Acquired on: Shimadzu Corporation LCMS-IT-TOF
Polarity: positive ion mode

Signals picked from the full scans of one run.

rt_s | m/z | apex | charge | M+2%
710 | 113.048 | 2.4e5 | - | -
713 | 102.531 | 2.8e5 | - | -
716 | 153.068 | 2.6e5 | - | -
724 | 123.047 | 5.8e5 | - | -
725 | 132.531 | 3.0e5 | - | -
726 | 112.024 | 7.4e5 | - | -
727 | 111.017 | 8.6e5 | - | -
727 | 81.518 | 6.0e5 | - | -
727 | 89.503 | 5.0e5 | - | -
730 | 94.041 | 7.3e5 | - | -
733 | 110.017 | 2.5e6 | - | -
733 | 122.545 | 1.8e6 | - | -
733 | 105.038 | 6.7e5 | - | -
733 | 132.535 | 3.9e5 | - | -
737 | 180.064 | 4.6e5 | - | -
737 | 153.064 | 2.6e5 | - | -
742 | 192.100 | 5.5e5 | - | -
743 | 146.085 | 2.4e5 | - | -
768 | 89.503 | 2.5e5 | - | -
770 | 115.057 | 2.3e5 | - | -
773 | 103.544 | 2.4e5 | - | -
775 | 130.048 | 7.8e5 | - | -
780 | 121.040 | 3.7e5 | - | -
785 | 112.021 | 3.3e5 | - | -
792 | 153.062 | 2.8e5 | - | -
802 | 95.047 | 2.5e5 | - | -
812 | 132.534 | 2.6e5 | - | -
816 | 130.048 | 1.0e6 | - | -
818 | 119.520 | 5.7e5 | - | -
818 | 121.039 | 4.1e5 | - | -
822 | 110.518 | 4.2e5 | - | -
827 | 91.020 | 5.4e5 | - | -
827 | 153.062 | 3.0e5 | - | -
828 | 130.530 | 2.7e5 | - | -
828 | 95.045 | 2.5e5 | - | -
833 | 102.531 | 3.3e5 | - | -
838 | 103.544 | 4.2e5 | - | -
842 | 123.047 | 5.9e5 | - | -
843 | 89.503 | 5.0e5 | - | -
846 | 95.049 | 3.6e5 | - | -
851 | 180.063 | 4.7e5 | - | -
856 | 181.013 | 2.3e5 | - | -
858 | 121.038 | 2.3e5 | - | -
864 | 139.990 | 2.5e5 | - | -
865 | 102.030 | 3.4e6 | - | -
867 | 110.017 | 2.8e6 | - | -
868 | 130.528 | 3.3e5 | - | -
869 | 102.531 | 3.5e5 | - | -
871 | 103.064 | 4.4e5 | - | -
872 | 115.065 | 2.4e5 | - | -
873 | 123.048 | 5.4e5 | - | -
883 | 111.530 | 2.2e6 | - | -
886 | 122.545 | 2.1e6 | - | -
887 | 104.040 | 2.5e5 | - | -
888 | 94.041 | 8.5e5 | - | -
888 | 115.059 | 2.5e5 | - | -
891 | 177.053 | 2.7e5 | - | -
894 | 112.517 | 2.7e5 | - | -
896 | 139.988 | 3.0e5 | - | -
898 | 181.015 | 2.4e5 | - | -
902 | 130.528 | 2.9e5 | - | -
903 | 181.012 | 2.8e5 | - | -
906 | 90.503 | 2.5e5 | - | -
910 | 98.982 | 4.8e5 | - | -
911 | 132.043 | 1.1e6 | - | -
911 | 180.064 | 4.1e5 | - | -
914 | 109.518 | 4.6e5 | - | -
914 | 182.993 | 2.6e5 | - | -
915 | 81.518 | 6.2e5 | - | -
916 | 81.040 | 2.7e5 | - | -
922 | 180.061 | 4.0e5 | - | -
922 | 130.529 | 3.5e5 | - | -
925 | 133.529 | 2.3e5 | 1 | -
926 | 95.049 | 3.8e5 | - | -
929 | 102.531 | 4.1e5 | - | -
931 | 98.980 | 3.4e5 | - | -
932 | 140.000 | 7.4e5 | - | -
932 | 95.053 | 5.0e5 | - | -
941 | 104.042 | 2.3e5 | - | -
942 | 130.529 | 3.0e5 | - | -
944 | 133.529 | 2.3e5 | - | -
945 | 180.060 | 3.3e5 | - | -
947 | 139.991 | 3.9e5 | 1 | -
951 | 139.988 | 3.6e5 | - | -
953 | 180.063 | 4.2e5 | - | -
958 | 113.015 | 2.9e5 | - | -
961 | 163.132 | 3.5e5 | - | -
962 | 109.518 | 4.6e5 | - | -
962 | 133.529 | 2.7e5 | - | -
969 | 133.031 | 3.3e5 | - | -
970 | 112.516 | 2.4e5 | - | -
971 | 82.943 | 2.6e5 | - | -
983 | 83.057 | 8.9e6 | - | -
983 | 153.063 | 3.5e5 | - | -
983 | 83.267 | 2.4e5 | - | -
984 | 139.991 | 2.9e5 | - | -
988 | 89.503 | 2.4e5 | - | -
989 | 153.058 | 3.0e5 | - | -
994 | 110.517 | 2.8e5 | - | -
995 | 84.060 | 9.3e5 | - | -
1014 | 112.517 | 2.6e5 | - | -
1018 | 153.063 | 3.9e5 | - | -
1025 | 152.040 | 2.2e5 | - | -
1027 | 121.070 | 3.2e5 | - | -
1027 | 139.987 | 2.9e5 | - | -
1031 | 111.521 | 7.6e5 | - | -
1031 | 95.055 | 5.9e5 | - | -
1034 | 180.063 | 4.9e5 | - | -
1035 | 123.050 | 2.4e5 | - | -
1046 | 136.045 | 2.8e5 | - | -
1051 | 112.517 | 2.6e5 | - | -
1053 | 81.041 | 4.3e5 | - | -
1055 | 153.060 | 3.4e5 | - | -
1060 | 180.063 | 4.2e5 | - | -
1066 | 136.046 | 2.7e5 | - | -
1073 | 114.063 | 1.1e6 | - | -
1073 | 133.530 | 2.7e5 | - | -
1074 | 153.056 | 3.1e5 | - | -
1079 | 110.015 | 2.8e5 | - | -
1084 | 110.017 | 2.4e5 | - | -
1089 | 112.516 | 3.7e5 | - | -
1089 | 84.060 | 3.4e5 | - | -
1091 | 111.017 | 6.4e6 | - | -
1091 | 131.533 | 5.9e6 | - | -
1091 | 132.530 | 2.7e6 | - | -
1091 | 132.033 | 1.1e6 | - | -
1091 | 181.013 | 5.0e5 | - | -
1091 | 133.030 | 4.9e5 | - | -
1093 | 111.518 | 6.6e5 | - | -
1096 | 112.015 | 2.3e6 | - | -
1096 | 133.529 | 4.2e5 | - | -
1096 | 184.985 | 2.8e5 | - | -
1098 | 183.008 | 2.4e5 | 1 | -
1101 | 152.046 | 6.6e5 | - | -
1101 | 139.987 | 4.0e5 | - | -
1102 | 113.014 | 3.0e5 | - | -
1107 | 90.503 | 2.7e5 | - | -
1108 | 153.045 | 3.2e5 | - | -
1142 | 144.981 | 1.5e6 | 1 | 51
1169 | 136.046 | 3.8e5 | - | -
1204 | 136.044 | 2.2e5 | - | -
1226 | 136.045 | 2.4e5 | - | -
1235 | 131.532 | 2.3e5 | - | -
1251 | 136.039 | 2.4e5 | - | -
1260 | 61.038 | 2.6e5 | - | -
1277 | 61.036 | 2.7e5 | - | -
1319 | 61.037 | 2.3e5 | - | -
1329 | 190.952 | 2.4e5 | - | -
1342 | 61.039 | 2.6e5 | - | -
1353 | 188.956 | 2.4e5 | - | -
1366 | 111.016 | 2.5e5 | - | -
1402 | 61.038 | 2.7e5 | - | -
1418 | 111.017 | 2.9e5 | - | -
1419 | 158.963 | 2.4e5 | - | -
1419 | 190.955 | 2.4e5 | - | -
1423 | 188.956 | 2.3e5 | - | -
1426 | 61.036 | 2.6e5 | - | -
1438 | 111.017 | 3.1e5 | - | -
1475 | 146.979 | 5.2e5 | - | -
1476 | 105.039 | 1.3e7 | - | -
1476 | 64.014 | 2.6e6 | - | -
1478 | 184.984 | 4.9e5 | - | -
1478 | 131.793 | 3.1e5 | - | -
1479 | 131.532 | 1.1e7 | - | -
1479 | 112.015 | 7.7e6 | - | -
1479 | 94.041 | 5.8e6 | - | -
1479 | 132.530 | 5.7e6 | - | -
1479 | 94.541 | 1.6e6 | - | -
1479 | 90.502 | 1.2e6 | - | -
1479 | 139.987 | 1.2e6 | - | -
1479 | 112.516 | 1.2e6 | - | -
1479 | 113.014 | 1.1e6 | - | -
1479 | 133.528 | 8.1e5 | - | -
1479 | 73.530 | 7.9e5 | - | -
1479 | 111.215 | 7.7e5 | - | -
1479 | 103.544 | 6.7e5 | - | -
1479 | 181.012 | 4.8e5 | - | -
1479 | 91.500 | 4.5e5 | - | -
1479 | 82.019 | 3.2e5 | - | -
1480 | 102.031 | 1.3e7 | - | -
1480 | 122.545 | 8.0e6 | - | -
1480 | 81.518 | 3.3e6 | - | -
1480 | 102.531 | 1.9e6 | - | -
1480 | 91.019 | 8.3e5 | - | -
1480 | 167.010 | 6.2e5 | - | -
1480 | 104.030 | 5.5e5 | - | -
1480 | 102.262 | 4.7e5 | - | -
1480 | 102.403 | 2.6e5 | - | -
1481 | 109.518 | 2.2e6 | - | -
1481 | 123.046 | 1.2e6 | - | -
1481 | 103.030 | 2.4e5 | - | -
1483 | 139.009 | 3.7e5 | - | -
1484 | 114.062 | 5.2e5 | - | -
1485 | 83.057 | 5.5e6 | - | -
1488 | 102.063 | 1.5e6 | - | -
1489 | 130.530 | 1.7e6 | - | -
1490 | 137.985 | 1.2e6 | - | -
1490 | 138.994 | 4.5e5 | - | -
1491 | 110.518 | 6.3e6 | - | -
1492 | 110.019 | 2.4e7 | - | -
